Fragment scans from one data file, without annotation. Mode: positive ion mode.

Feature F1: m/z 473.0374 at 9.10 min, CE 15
262.9902   82; 296.0220   214; 335.0269   999; 353.0370   982; 371.0477   169; 414.9845   87; 432.0100   78; 432.9947   173; 450.0211   356; 468.0305   78

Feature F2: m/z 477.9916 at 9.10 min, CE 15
178.2269   45; 266.9607   20; 290.0199   49; 302.0517   35; 302.1372   68; 308.0443   30; 375.0190   43; 436.9659   281; 454.9761   999; 472.9870   603

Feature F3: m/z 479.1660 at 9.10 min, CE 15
118.0368   22; 181.1226   23; 285.1226   45; 303.0854   67; 353.4121   22; 446.9156   27; 455.9781   82; 473.9894   50; 474.9810   30; 479.1652   999

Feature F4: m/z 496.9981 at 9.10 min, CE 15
83.0215   183; 103.9291   66; 296.0216   391; 375.9799   168; 436.9665   288; 454.9750   999; 455.9370   68; 472.9863   615; 473.9479   66; 496.9982   300

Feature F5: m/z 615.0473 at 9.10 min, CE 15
269.0099   22; 311.0212   180; 323.0221   53; 339.0159   35; 359.0579   457; 367.0113   54; 409.0221   22; 427.0324   999; 439.0145   716; 445.0431   22

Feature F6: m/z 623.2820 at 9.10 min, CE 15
74.9612   34; 186.0760   106; 204.0870   309; 232.9852   58; 244.1690   48; 308.3736   30; 418.0232   32; 420.2018   999; 526.9301   30; 623.2815   499

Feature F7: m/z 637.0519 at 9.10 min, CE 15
72.8977   29; 232.9858   140; 335.0260   54; 353.0376   46; 427.1931   45; 432.0092   279; 432.9915   67; 442.8684   27; 450.0205   999; 468.0312   323

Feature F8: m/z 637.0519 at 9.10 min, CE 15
209.9343   30; 232.9857   41; 271.7352   28; 279.9037   29; 335.0273   49; 353.0379   37; 432.0103   262; 432.9944   56; 450.0208   999; 468.0313   337

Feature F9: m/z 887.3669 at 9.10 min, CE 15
176.8942   21; 178.2263   31; 232.9860   53; 258.1857   343; 274.0923   21; 596.2711   999

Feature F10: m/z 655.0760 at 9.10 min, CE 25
136.0621   350; 290.9928   999; 322.0238   386; 333.0040   226; 335.0184   233; 347.0197   294; 405.0248   739; 423.0351   587; 430.0823   228; 441.0450   259

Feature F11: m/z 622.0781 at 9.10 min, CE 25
257.0322   96; 258.0303   999; 276.0407   611; 318.0522   138; 330.0516   72; 344.0314   74; 388.0590   71; 416.0532   398; 433.0639   102; 434.0634   898

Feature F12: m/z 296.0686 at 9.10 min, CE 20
181.9987   26; 208.0143   206; 227.0009   25; 244.8848   25; 252.0407   302; 254.9931   30; 257.9612   59; 273.0062   40; 275.9717   51; 296.0670   999

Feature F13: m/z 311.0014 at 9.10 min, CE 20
206.0128   224; 224.0237   147; 246.9750   110; 264.9845   178; 269.9750   109; 270.0652   143; 283.1699   108; 287.9854   999; 288.0757   180; 305.9961   331

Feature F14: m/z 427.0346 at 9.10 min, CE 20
217.1055   113; 233.0089   174; 251.1261   434; 269.0112   272; 311.0218   999; 323.0223   178; 339.0170   151; 347.0895   387; 351.0175   117; 381.0295   104

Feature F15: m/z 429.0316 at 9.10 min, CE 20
250.9701   78; 254.0088   483; 271.0117   999; 281.0072   111; 297.1448   132; 313.0222   342; 325.0222   173; 340.1501   115; 341.0175   222; 353.0169   112

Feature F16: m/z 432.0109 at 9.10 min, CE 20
244.9804   369; 255.0876   103; 256.0910   84; 262.9905   712; 281.0019   238; 281.0177   70; 335.0269   999; 353.0374   854; 371.0482   155; 408.9573   121

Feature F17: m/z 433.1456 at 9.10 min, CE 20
61.0398   999; 137.0597   130; 179.0704   388; 210.9507   40; 211.0033   75; 257.1016   41; 263.0799   43; 275.0040   74; 311.0550   35; 415.0780   34

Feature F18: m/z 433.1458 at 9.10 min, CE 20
61.0398   999; 137.0601   186; 179.0706   247; 211.0038   88; 257.1014   49; 263.0809   47; 275.0050   41; 276.8319   30; 354.0393   34; 425.8309   29

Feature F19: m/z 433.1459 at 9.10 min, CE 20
61.0398   999; 131.0466   95; 137.0595   130; 179.0703   216; 211.0038   233; 245.0689   102; 263.0802   158; 325.0299   93; 354.0386   95; 415.0764   192

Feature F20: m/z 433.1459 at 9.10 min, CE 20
61.0398   999; 131.0470   30; 137.0599   195; 179.0703   301; 211.0035   93; 257.1018   25; 257.1278   29; 262.9901   26; 263.0803   51; 415.0759   23

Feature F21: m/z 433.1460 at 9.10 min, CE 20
61.0398   999; 137.0598   141; 179.0704   283; 197.0804   29; 211.0038   69; 257.1004   34; 263.0803   50; 311.0549   27; 336.0301   31; 415.0747   30

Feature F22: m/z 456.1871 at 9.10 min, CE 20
178.2278   79; 185.0966   282; 203.1072   169; 244.1339   218; 262.1445   999; 262.9905   47; 286.1399   67; 296.0228   382; 297.0237   61; 456.1892   42

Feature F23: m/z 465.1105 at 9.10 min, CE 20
63.0347   20; 198.0763   19; 241.0312   55; 259.9679   24; 277.0961   661; 289.1216   297; 294.1336   36; 344.1162   53; 346.1331   46; 465.1086   999

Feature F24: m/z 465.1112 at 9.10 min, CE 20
164.1880   29; 198.8771   24; 228.8611   28; 277.0967   603; 289.0690   26; 295.2213   27; 320.9348   26; 406.7654   24; 440.7231   24; 465.1112   999

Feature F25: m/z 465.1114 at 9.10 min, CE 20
90.0916   22; 95.8991   16; 230.7440   17; 277.0960   552; 289.1215   62; 294.9668   21; 311.2089   16; 322.2698   16; 461.4603   15; 465.1102   999

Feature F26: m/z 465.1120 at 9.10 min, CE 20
177.9048   27; 277.0966   530; 287.1736   28; 289.0693   27; 289.1225   54; 293.1116   27; 314.9995   31; 353.2134   28; 430.7673   27; 465.1114   999

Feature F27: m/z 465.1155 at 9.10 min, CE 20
133.8739   21; 194.1634   34; 216.8552   28; 226.1782   23; 277.0964   595; 289.0688   43; 289.1238   31; 337.9843   35; 402.0549   37; 465.1111   999

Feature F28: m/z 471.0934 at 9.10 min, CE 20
261.1311   335; 276.0302   95; 295.0491   271; 308.0281   157; 314.0204   289; 342.0169   119; 351.0402   110; 411.0602   999; 429.0716   136; 430.0313   350

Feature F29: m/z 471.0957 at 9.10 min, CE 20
261.1311   498; 272.0111   85; 295.0489   192; 308.0267   121; 314.0198   613; 342.0159   86; 351.0396   174; 411.0600   999; 429.0717   92; 430.0313   556

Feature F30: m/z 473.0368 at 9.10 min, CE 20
178.2293   78; 226.9390   65; 229.8010   77; 262.9896   235; 295.0234   96; 296.0225   242; 324.0823   70; 335.0259   999; 353.0368   898; 371.0474   125

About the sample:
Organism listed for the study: Homo sapiens
Project: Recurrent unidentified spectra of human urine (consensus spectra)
